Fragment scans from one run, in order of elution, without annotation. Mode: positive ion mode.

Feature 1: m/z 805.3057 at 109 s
m/z	Relative
311.1614	1
355.1519	35
355.2453	1
385.1624	20
386.1664	1
399.1417	100
400.1445	5
429.1520	3

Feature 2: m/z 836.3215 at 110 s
m/z	Relative
385.1631	17
386.1665	16
429.1527	100
430.1562	98
431.1590	3

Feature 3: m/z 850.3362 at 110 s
m/z	Relative
385.1621	18
386.1659	12
399.1779	18
400.1814	14
429.1526	99
430.1559	88
443.1680	91
444.1716	100
445.1259	13
445.1702	4

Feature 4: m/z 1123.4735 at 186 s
m/z	Relative
517.2047	100
518.2068	2
629.2569	25
630.2607	1
1123.4705	11

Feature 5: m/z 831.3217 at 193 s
m/z	Relative
295.1664	3
339.1555	4
367.1513	8
381.1667	11
385.1620	100
386.1654	5
399.1779	76
400.1807	3
429.1519	18
443.1679	9

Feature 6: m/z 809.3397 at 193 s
m/z	Relative
283.1324	46
285.1479	53
315.1592	40
343.1535	26
357.1334	100
371.1485	34
375.1804	47
389.1595	49
403.1743	37
809.3384	52

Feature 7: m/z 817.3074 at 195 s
m/z	Relative
367.1512	10
385.1622	32
386.1650	1
429.1519	100
430.1551	3
773.3145	5
817.3033	50

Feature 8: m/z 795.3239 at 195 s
m/z	Relative
283.1324	43
285.1483	14
301.1430	17
311.1266	8
315.1597	25
329.1374	18
357.1331	100
361.1645	27
389.1593	59
795.3222	27

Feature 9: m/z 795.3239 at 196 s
m/z	Relative
269.1168	8
283.1327	76
285.1479	22
301.1434	27
311.1272	19
315.1592	25
329.1385	18
357.1334	100
361.1640	6
389.1594	10

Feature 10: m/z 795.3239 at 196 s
m/z	Relative
209.0951	13
223.1114	13
241.1216	27
255.1376	17
269.1170	37
283.1325	100
285.1488	22
315.1225	12
329.1380	15
357.1326	14

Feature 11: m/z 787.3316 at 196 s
m/z	Relative
341.1726	10
381.1666	11
385.1620	100
386.1649	2
399.1410	3
399.1773	15
443.1682	32
444.1713	1
743.3394	2
787.3298	41

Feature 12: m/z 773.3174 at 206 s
m/z	Relative
341.1730	12
367.1522	6
385.1626	100
386.1664	3
429.1523	54
430.1555	3
729.3248	4
773.3152	77

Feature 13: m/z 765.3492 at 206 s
m/z	Relative
239.1434	20
267.1380	14
271.1695	100
285.1492	40
311.1280	22
313.1438	74
317.1749	14
343.1543	16
371.1486	28
375.1797	34

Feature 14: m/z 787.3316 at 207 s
m/z	Relative
341.1722	15
381.1671	11
385.1622	100
386.1658	3
399.1775	15
443.1678	37
443.2684	1
444.1693	1
743.3410	3
787.3298	68

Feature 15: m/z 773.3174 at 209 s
m/z	Relative
297.1823	4
341.1724	71
342.1754	3
367.1514	7
385.1627	100
386.1658	5
429.1518	10

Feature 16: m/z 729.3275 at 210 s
m/z	Relative
341.1725	19
385.1624	100
386.1659	4
401.1358	1
729.3251	56

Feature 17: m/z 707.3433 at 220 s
m/z	Relative
239.1432	7
271.1693	100
272.1733	5
299.1640	11
313.1433	40
317.1754	26
327.1577	10
345.1695	58
365.2300	12
707.3430	61

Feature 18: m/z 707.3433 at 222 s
m/z	Relative
211.1475	7
271.1696	93
285.1485	4
299.1642	13
313.1441	63
317.1755	20
327.1591	9
345.1697	49
365.2302	72
707.3440	100

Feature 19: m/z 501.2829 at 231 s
m/z	Relative
83.0493	8
251.1033	61
269.1146	24
291.1228	23
292.1254	5
357.1670	100
357.2646	3
358.1677	7
401.1571	20
501.2831	62

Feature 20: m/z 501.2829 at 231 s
m/z	Relative
55.0541	5
83.0488	82
171.1011	4
251.1041	100
269.1146	29
291.1224	32
292.1261	5
357.1665	52
358.1703	3
401.1572	43

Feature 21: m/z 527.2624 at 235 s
m/z	Relative
43.0158	3
45.0332	17
57.0697	4
143.0842	3
148.0467	4
297.1096	5
312.1325	100
313.1365	4
383.1477	9
527.2618	62

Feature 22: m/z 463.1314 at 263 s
m/z	Relative
149.0448	27
207.0320	8
223.0634	100
281.0511	67
297.0823	63
341.0183	4
355.0700	37
371.1017	33
429.0880	6
445.1200	4

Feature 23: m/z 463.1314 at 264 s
m/z	Relative
149.0447	28
207.0319	7
223.0637	100
266.9998	4
281.0515	67
297.0829	68
341.0176	6
355.0695	31
371.1014	33
429.0880	8

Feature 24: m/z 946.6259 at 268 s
m/z	Relative
83.0492	9
143.0850	22
217.0850	14
231.1012	14
259.0970	25
277.1069	22
333.1700	16
361.1644	11
505.2796	100
565.2996	12

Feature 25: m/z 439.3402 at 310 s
m/z	Relative
77.9828	45
97.0997	67
196.1254	100
196.1516	16
197.1322	54
261.1257	20
353.2637	73
359.1907	36
429.7720	16
439.3347	29

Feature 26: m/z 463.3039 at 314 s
m/z	Relative
43.0170	15
69.0327	8
73.0457	9
117.0335	24
145.0285	23
171.0921	8
177.0542	22
266.9981	8
287.0515	7
463.3012	100

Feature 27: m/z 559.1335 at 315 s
m/z	Relative
73.0466	24
74.0485	12
75.0425	13
75.0515	11
268.9948	17
282.0525	18
285.0446	9
342.0383	8
360.0612	6
559.1312	100

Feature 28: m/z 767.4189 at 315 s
m/z	Relative
325.2376	1
381.1660	1
399.1961	1
442.1837	76
442.2874	2
443.1865	100
444.1871	4
767.4166	58

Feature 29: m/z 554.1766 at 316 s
m/z	Relative
45.0148	8
73.0466	90
207.0314	100
223.0632	30
265.0187	16
266.9985	52
281.0506	69
355.0705	12
394.2100	9
452.2155	8

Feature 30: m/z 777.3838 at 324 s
m/z	Relative
385.1615	14
733.3915	100
733.5231	3
734.0666	1
734.1624	1
734.3962	7
777.3816	47

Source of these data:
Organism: Thapsia garganica
Preparation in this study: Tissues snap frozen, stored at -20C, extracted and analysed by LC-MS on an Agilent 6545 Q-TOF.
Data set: Thapsia Chemical Defense
